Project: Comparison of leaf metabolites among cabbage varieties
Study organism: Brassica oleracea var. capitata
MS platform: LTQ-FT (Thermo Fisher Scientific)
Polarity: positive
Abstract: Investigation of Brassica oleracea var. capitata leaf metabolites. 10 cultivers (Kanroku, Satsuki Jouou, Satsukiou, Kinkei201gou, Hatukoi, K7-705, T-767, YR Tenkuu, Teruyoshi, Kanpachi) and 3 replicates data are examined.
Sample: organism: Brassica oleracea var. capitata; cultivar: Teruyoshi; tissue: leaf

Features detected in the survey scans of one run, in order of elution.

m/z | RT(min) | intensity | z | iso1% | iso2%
391.083 | 12.92 | 1.6e4 | - | - | -
391.284 | 12.92 | 1.1e4 | - | - | -
195.087 | 12.92 | 8.8e3 | - | - | -
268.061 | 12.96 | 1.2e4 | - | - | -
382.029 | 12.99 | 1.2e4 | - | - | -
308.000 | 12.99 | 9.7e3 | - | - | -
309.997 | 12.99 | 8.5e3 | - | - | -
781.222 | 12.99 | 6.8e3 | - | - | -
381.035 | 13.03 | 1.7e4 | - | - | -
812.418 | 13.03 | 1.1e4 | - | - | -
469.339 | 13.03 | 7.9e3 | - | - | -
224.011 | 13.03 | 7.7e3 | - | - | -
171.076 | 13.03 | 7.0e3 | - | - | -
1104.707 | 13.03 | 6.3e3 | - | - | -
235.172 | 13.03 | 3.2e3 | - | - | -
811.903 | 13.06 | 1.1e4 | - | - | -
195.087 | 13.06 | 1.0e4 | - | - | -
470.341 | 13.06 | 4.3e3 | - | - | -
224.185 | 13.09 | 1.4e4 | - | - | -
268.061 | 13.09 | 1.4e4 | - | - | -
308.269 | 13.09 | 1.2e4 | - | - | -
294.100 | 13.09 | 1.1e4 | - | - | -
540.927 | 13.09 | 3.8e3 | - | - | -
391.074 | 13.14 | 8.1e3 | - | - | -
1119.658 | 13.14 | 7.6e3 | - | - | -
610.305 | 13.14 | 5.9e3 | - | - | -
198.185 | 13.18 | 1.3e4 | - | - | -
236.184 | 13.21 | 3.7e4 | - | - | -
381.035 | 13.25 | 1.6e4 | - | - | -
469.348 | 13.25 | 9.9e3 | - | - | -
308.000 | 13.25 | 8.6e3 | - | - | -
1121.731 | 13.28 | 9.8e3 | - | - | -
1148.758 | 13.28 | 9.8e3 | - | - | -
540.593 | 13.28 | 4.7e3 | - | - | -
249.206 | 13.37 | 2.0e4 | - | - | -
274.006 | 13.37 | 1.4e4 | - | - | -
810.937 | 13.37 | 1.1e4 | - | - | -
224.011 | 13.37 | 6.7e3 | - | - | -
173.128 | 13.40 | 7.5e3 | - | - | -
551.331 | 13.40 | 4.8e3 | - | - | -
